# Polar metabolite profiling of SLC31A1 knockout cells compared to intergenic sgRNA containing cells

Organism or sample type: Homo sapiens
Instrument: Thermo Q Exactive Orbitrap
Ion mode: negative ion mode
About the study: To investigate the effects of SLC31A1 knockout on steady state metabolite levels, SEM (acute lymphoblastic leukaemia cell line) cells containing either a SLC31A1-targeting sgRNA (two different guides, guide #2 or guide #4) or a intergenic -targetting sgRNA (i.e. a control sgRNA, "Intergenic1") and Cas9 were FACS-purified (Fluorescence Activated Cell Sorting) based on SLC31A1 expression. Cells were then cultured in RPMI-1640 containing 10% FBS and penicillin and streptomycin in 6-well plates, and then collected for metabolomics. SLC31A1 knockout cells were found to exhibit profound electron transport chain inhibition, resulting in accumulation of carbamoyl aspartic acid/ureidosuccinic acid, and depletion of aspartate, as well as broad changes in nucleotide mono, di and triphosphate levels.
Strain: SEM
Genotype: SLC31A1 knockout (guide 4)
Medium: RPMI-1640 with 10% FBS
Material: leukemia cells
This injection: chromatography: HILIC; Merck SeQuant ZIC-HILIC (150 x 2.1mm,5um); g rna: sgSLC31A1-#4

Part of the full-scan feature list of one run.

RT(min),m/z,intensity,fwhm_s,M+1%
11.42,255.015,3.4e5,16,-
11.42,493.064,2.2e5,14,-
11.42,481.064,2.0e5,16,-
11.42,349.041,1.9e5,21,-
11.44,267.036,1.5e6,12,8
11.44,363.057,1.5e6,12,23
11.44,483.043,7.7e5,10,20
11.44,125.024,6.7e5,10,-
11.44,303.083,5.9e5,12,-
11.44,277.020,4.6e5,10,-
11.44,551.069,3.8e5,15,-
11.44,361.059,2.6e5,13,-
11.44,260.041,2.5e5,17,-
11.44,222.034,2.5e5,15,-
11.44,417.068,2.4e5,31,-
11.44,135.038,2.4e5,7,-
11.44,381.067,2.0e5,30,-
11.44,288.917,2.0e5,25,-
11.44,189.004,2.0e5,38,-
11.44,325.020,1.8e5,9,-
11.46,305.051,2.3e6,30,-
11.46,329.052,7.4e5,10,-
11.46,198.004,2.4e5,12,-
11.46,198.041,2.2e5,15,-
11.46,198.063,1.8e5,17,-
11.46,314.052,1.8e5,28,-
11.46,227.020,1.7e5,27,-
11.48,465.033,1.2e6,9,16
11.48,557.081,4.3e5,10,-
11.48,177.040,3.9e5,12,-
11.48,241.012,3.0e5,8,-
11.48,285.073,2.8e5,10,-
11.48,197.913,2.5e5,49,-
11.50,432.091,3.2e5,13,-
11.50,464.036,3.0e5,8,-
11.50,337.041,2.0e5,9,-
11.50,155.035,1.9e5,24,-
11.50,184.986,1.8e5,8,-
11.52,120.002,2.3e6,3,-
11.52,304.996,1.6e6,10,11
11.52,261.948,9.9e5,23,-
11.52,342.076,4.5e5,10,-
11.52,118.963,2.8e5,5,-
11.52,322.981,2.1e5,25,-
11.52,402.011,2.1e5,7,-
11.54,446.954,9.1e5,15,23
11.54,366.068,4.3e5,24,-
11.54,377.017,3.5e5,8,-
11.54,360.057,2.9e5,12,-
11.54,258.025,2.4e5,22,-
11.54,385.099,2.1e5,18,-
11.54,124.040,1.8e5,24,-
11.56,368.977,2.3e6,15,13
11.56,421.042,2.5e5,28,-
11.56,469.064,2.0e5,9,-
11.58,262.025,8.6e5,15,-
11.58,319.011,2.0e5,12,-
11.60,206.031,1.1e6,9,-
11.60,334.022,7.2e5,12,29
11.60,470.972,6.2e5,8,24
11.60,144.995,6.1e5,10,-
11.60,158.014,6.0e5,10,-
11.60,357.047,3.9e5,25,-
11.60,74.001,2.7e5,13,-
11.60,260.986,2.4e5,8,-
11.60,364.021,1.8e5,17,-
11.60,162.041,1.7e5,16,-
11.62,159.011,2.3e6,9,7
11.62,262.950,1.8e6,7,-
11.62,350.966,1.5e6,9,11
11.62,290.020,1.0e6,15,-
11.62,101.005,1.0e6,10,-
11.62,236.971,7.2e5,12,-
11.62,134.975,7.2e5,12,-
11.62,202.004,7.1e5,8,-
11.62,270.958,6.9e5,12,-
11.62,219.032,5.5e5,17,-
11.62,404.938,3.6e5,7,-
11.62,116.983,3.3e5,20,-
11.62,100.008,2.5e5,7,-
11.62,174.970,2.3e5,7,-
11.62,333.026,2.1e5,12,-
11.62,178.982,1.9e5,14,-
11.62,143.998,1.9e5,6,-
11.64,239.004,4.0e5,16,-
11.64,218.960,3.8e5,7,-
11.64,252.947,3.8e5,12,-
11.64,382.956,2.9e5,6,-
11.64,339.057,2.2e5,33,-
11.64,212.953,2.2e5,9,-
11.64,154.996,1.9e5,22,-
11.65,277.001,1.1e6,10,-
11.65,314.948,6.0e5,12,-
11.65,436.915,3.4e5,10,-
11.65,118.986,2.6e5,8,-
11.65,140.981,2.5e5,12,-
11.65,119.006,2.3e5,13,-
11.65,119.009,1.8e5,7,-
11.67,118.995,1.3e6,5,-
11.67,135.025,3.2e5,16,-
11.69,335.073,4.6e5,10,-
11.69,293.032,2.1e5,24,-
11.69,144.030,1.8e5,29,-
11.71,365.017,6.0e5,20,27
11.71,264.025,2.6e5,16,-
11.73,201.004,1.1e6,13,-
11.73,265.056,3.0e5,12,-
11.73,359.073,2.0e5,10,-
11.73,269.041,1.9e5,13,-
11.75,212.020,5.2e5,10,-
11.75,352.982,2.9e5,13,-
11.75,153.990,2.4e5,17,-
11.75,348.057,2.3e5,18,-
11.75,211.025,1.9e5,15,-
11.77,336.026,1.4e6,8,-
11.77,245.030,8.8e5,18,-
11.77,300.036,8.2e5,12,-
11.77,197.977,5.2e5,13,-
11.77,197.979,4.5e5,6,-
11.77,134.047,3.6e5,17,-
11.77,291.053,3.2e5,22,-
11.77,127.999,2.4e5,42,-
11.77,228.051,2.2e5,30,-
11.77,304.067,2.2e5,12,-
11.77,483.043,1.8e5,6,-
11.77,495.043,1.8e5,10,-
11.77,136.040,1.7e5,14,-
11.79,424.042,2.2e6,7,-
11.79,395.027,1.5e6,9,13
11.79,343.031,5.9e5,9,-
11.79,301.057,4.0e5,29,-
11.79,252.999,3.6e5,14,-
11.79,394.031,3.5e5,9,-
11.79,439.034,3.4e5,7,-
11.79,272.041,3.3e5,13,-
11.79,448.969,2.7e5,8,-
11.79,390.981,2.3e5,6,-
11.79,451.053,2.0e5,14,-
11.79,370.993,1.9e5,6,-
11.79,367.051,1.9e5,31,-
11.79,459.008,1.7e5,5,-
11.81,381.048,2.0e6,7,14
11.81,313.004,1.6e6,8,-
11.81,87.009,1.4e6,6,-
11.81,345.047,1.0e6,12,14
11.81,267.036,1.0e6,12,-
11.81,367.033,6.9e5,7,-
11.81,353.053,4.2e5,7,-
11.81,380.052,3.9e5,7,-
11.81,168.981,3.7e5,7,-
11.81,364.052,3.6e5,25,-
11.81,278.051,3.6e5,13,-
11.81,290.051,3.2e5,13,-
11.81,440.998,3.1e5,10,-
11.81,383.064,3.0e5,6,-
11.81,417.052,2.3e5,7,-
11.81,237.999,2.0e5,12,-
11.81,216.051,1.9e5,15,-
11.81,477.069,1.9e5,10,-
11.83,397.043,2.4e6,8,13
11.83,426.057,2.3e6,6,-
11.83,100.988,1.7e6,12,-
11.83,443.013,8.7e5,7,17
11.83,251.041,7.1e5,8,-
11.83,276.072,6.4e5,10,-
11.83,441.050,6.0e5,12,-
11.83,396.047,5.7e5,7,-
11.83,497.059,4.1e5,7,-
11.83,465.069,3.6e5,29,-
11.83,170.009,2.7e5,10,-
11.83,485.059,2.3e5,5,-
11.83,439.021,2.2e5,10,-
11.83,450.089,1.9e5,15,-
11.85,303.999,1.6e6,8,-
11.85,250.950,7.8e5,23,-
11.85,338.966,7.7e5,20,-
11.85,416.943,6.4e5,8,26
11.85,124.004,2.8e5,10,-
11.85,191.037,2.7e5,9,-
11.85,413.003,2.7e5,8,-
11.85,308.062,2.2e5,17,-
11.87,245.011,1.1e6,12,-
11.87,340.982,9.0e5,15,-
11.87,261.006,8.5e5,17,-
11.87,235.027,6.8e5,13,-
11.87,232.015,5.6e5,18,-
11.87,320.956,5.0e5,7,-
11.87,161.026,5.0e5,9,-
11.87,410.951,2.6e5,6,-
11.87,173.026,2.4e5,17,-
11.89,310.971,4.9e5,13,-
11.89,88.996,4.2e5,5,-
11.89,244.015,3.3e5,12,-
11.89,88.980,2.8e5,5,-
11.89,651.076,2.7e5,7,-
11.89,260.009,2.4e5,17,-
11.89,320.995,2.0e5,8,-
11.89,160.030,1.9e5,8,-
11.89,234.030,1.8e5,13,-
11.91,290.948,1.8e6,10,14
11.91,128.968,1.4e6,12,12
11.91,388.949,7.2e5,16,-
11.91,392.977,5.0e5,9,26
11.91,202.941,4.7e5,14,-
11.91,377.017,3.8e5,7,-
11.91,232.939,3.2e5,15,-
11.91,88.995,2.9e5,12,-
11.91,292.924,2.7e5,8,-
11.91,216.980,2.3e5,15,-
11.91,516.940,1.9e5,8,-
11.91,144.945,1.8e5,16,-
11.91,167.994,1.7e5,12,-
11.92,132.995,2.5e6,12,-
11.92,149.954,1.5e6,13,-
11.92,276.004,1.0e6,10,-
11.92,200.953,7.4e5,9,13
11.92,203.983,5.6e5,12,-
11.92,200.965,4.2e5,21,-
11.92,155.947,3.7e5,13,-
11.92,158.009,3.6e5,10,-
11.92,114.984,3.4e5,13,-
11.92,136.936,3.4e5,14,-
11.92,113.024,3.2e5,17,-
11.92,308.072,2.9e5,10,-
11.92,156.944,2.8e5,8,-
11.92,168.012,1.7e5,22,-
11.94,292.960,4.6e5,9,-
11.94,227.931,4.1e5,13,25
11.94,186.969,3.4e5,9,-
11.94,410.989,3.4e5,12,36
11.94,113.988,1.8e5,8,-
11.94,278.981,1.8e5,15,-
11.96,131.999,5.3e5,13,-
11.96,228.929,3.1e5,13,-
11.96,130.965,3.0e5,9,-
11.96,148.961,2.5e5,14,-
11.96,494.079,1.9e5,24,-
11.96,88.004,1.8e5,85,-
11.98,88.985,1.6e6,10,-
11.98,336.057,7.4e5,31,-
11.98,88.966,6.3e5,14,-
11.98,617.155,5.4e5,12,-
11.98,278.015,2.3e5,22,-
11.98,212.953,1.8e5,17,-
11.98,304.012,1.8e5,19,-
12.00,89.010,9.3e5,14,-
12.00,377.894,4.3e5,15,-
12.00,110.970,4.1e5,21,-
12.00,321.008,2.8e5,17,-
12.00,205.016,2.1e5,16,-
12.02,328.927,1.3e6,20,14
12.02,236.041,3.5e5,8,-
12.02,362.993,2.6e5,117,-
12.02,378.891,2.5e5,10,-
12.04,242.031,5.3e5,17,-
12.04,594.926,3.2e5,13,48
12.06,75.009,1.2e6,5,-
12.06,89.011,4.7e5,7,-
12.06,88.997,2.5e5,13,-
12.06,282.957,2.1e5,19,-
12.08,115.004,1.7e6,10,-
12.08,210.972,1.2e6,17,-
12.08,88.991,1.0e6,8,-
12.08,209.976,2.9e5,17,-
12.08,565.086,2.5e5,15,-
12.08,402.995,1.8e5,14,-
12.10,366.927,3.0e5,17,-
12.10,504.929,3.0e5,14,-
12.12,276.036,2.0e6,15,10
12.12,270.939,6.2e5,15,-
12.12,363.093,3.4e5,13,-
12.12,251.961,2.4e5,9,-
12.14,288.950,1.3e6,19,-
12.14,75.009,1.1e6,15,-
12.14,442.017,4.9e5,13,-
12.14,227.020,4.3e5,29,-
12.14,425.094,2.9e5,14,-
12.16,287.953,3.2e5,24,-
12.16,170.046,1.8e5,14,-
12.18,251.041,7.2e5,13,-
12.18,231.051,3.5e5,14,-
12.18,288.036,2.8e5,26,-
12.18,292.067,2.4e5,17,-
12.18,241.994,2.2e5,15,-
12.18,439.053,2.0e5,21,-
12.18,339.036,1.7e5,22,-
12.18,264.036,1.7e5,15,-
12.19,313.004,1.7e6,50,-
12.19,231.015,6.0e5,29,-
12.19,170.994,3.8e5,10,-
12.19,246.062,3.4e5,16,-
12.19,154.003,2.5e5,21,-
12.21,380.084,9.0e5,12,18
12.21,140.983,7.7e5,13,-
12.21,287.004,5.8e5,13,-
12.21,336.094,4.2e5,10,-
12.21,196.025,2.8e5,13,-
12.21,235.010,2.7e5,13,-
12.21,353.054,1.8e5,58,-
12.21,322.078,1.8e5,14,-
12.21,447.078,1.7e5,67,-
12.23,318.047,2.0e6,13,12
12.23,351.038,1.4e6,12,14
12.23,96.960,1.1e6,10,-
12.23,274.057,9.0e5,12,-
12.23,99.009,8.6e5,14,-
12.23,214.036,6.8e5,10,-
12.23,85.029,4.5e5,45,-
12.23,282.993,4.1e5,46,-
12.23,243.051,3.4e5,26,-
12.23,212.020,3.1e5,27,-
12.23,153.990,3.1e5,14,-
12.23,350.042,2.9e5,13,-
12.23,186.005,2.5e5,28,-
12.23,304.982,1.8e5,9,-
12.25,124.988,1.9e5,24,-
12.27,173.009,1.3e6,13,-
12.27,198.004,8.0e5,16,-
12.27,131.035,7.3e5,12,-
12.27,189.040,1.8e5,16,-
12.29,215.020,1.1e6,14,-
12.29,154.014,8.9e5,23,-
12.29,184.025,3.1e5,43,-
12.29,338.989,3.1e5,15,-
12.29,164.983,2.7e5,15,-
12.29,409.042,1.8e5,20,-
12.31,174.041,8.5e5,12,-
12.31,234.025,5.3e5,13,-
12.31,270.010,3.2e5,12,-
12.31,182.993,1.8e5,12,-
12.33,203.020,2.4e6,13,6
12.33,272.041,1.5e6,13,14
12.33,160.062,3.9e5,12,-
12.33,247.046,3.7e5,51,-
12.33,294.993,3.6e5,13,-
12.33,278.052,3.5e5,15,-
12.33,139.004,2.6e5,27,-
12.35,111.009,1.3e6,17,7
12.35,481.977,1.2e6,12,14
12.35,313.019,4.3e5,23,-
12.35,419.064,3.8e5,35,-
12.35,259.009,2.7e5,13,-
12.37,142.051,1.7e5,26,-
12.39,271.009,2.3e6,15,13
12.39,75.009,7.9e5,6,-
12.39,423.078,3.4e5,45,-
12.39,359.062,2.8e5,33,-
12.39,251.470,2.3e5,17,-
12.39,503.945,1.7e5,14,-
12.41,235.046,1.5e6,12,12
12.41,311.004,1.2e6,16,-
12.41,263.041,8.4e5,14,-
12.41,366.068,4.6e5,16,-
12.41,287.041,4.6e5,120,-
12.41,157.014,4.4e5,16,-
12.41,187.025,3.6e5,29,-
12.41,226.036,3.0e5,14,-
12.41,437.038,2.3e5,21,-
12.41,423.022,2.1e5,27,-
12.41,393.048,1.8e5,28,-
12.43,244.046,2.4e6,13,10
12.43,507.079,8.1e5,15,-
12.43,197.977,8.1e5,22,-
12.43,353.073,3.7e5,23,-
12.43,110.025,3.4e5,34,-
12.45,175.025,8.9e5,23,-
12.45,183.030,2.2e5,59,-
12.45,329.063,1.9e5,15,-
12.47,205.035,2.2e6,16,8
12.47,315.036,8.0e5,43,-
12.47,75.009,7.5e5,5,-
12.47,310.989,6.8e5,12,-
12.47,312.008,5.8e5,38,-
12.47,396.971,2.3e5,59,-
12.47,198.954,2.3e5,50,-
12.47,506.083,2.2e5,17,-
12.47,435.059,1.8e5,19,-
12.47,420.078,1.7e5,23,-
12.49,101.024,7.9e5,14,-
12.49,108.004,6.6e5,28,-
12.49,345.047,5.2e5,152,-
12.49,197.911,4.5e5,13,-
12.49,388.966,3.2e5,10,-
12.49,262.057,3.0e5,14,-
12.49,153.946,2.5e5,21,-
12.49,392.065,2.0e5,14,-
12.49,309.992,1.9e5,14,-
12.49,360.057,1.8e5,96,-
12.50,182.009,1.8e6,16,10
12.50,277.020,7.3e5,23,11
12.50,211.025,2.5e5,47,-
12.52,125.007,3.6e5,26,-
12.52,302.052,3.2e5,21,-
12.52,289.056,2.4e5,20,-
12.54,245.030,1.6e6,13,11
12.54,375.057,7.0e5,40,22
12.54,125.995,4.9e5,41,-
12.54,323.062,4.6e5,16,-
12.54,210.005,3.2e5,13,-
12.54,387.057,3.0e5,41,-
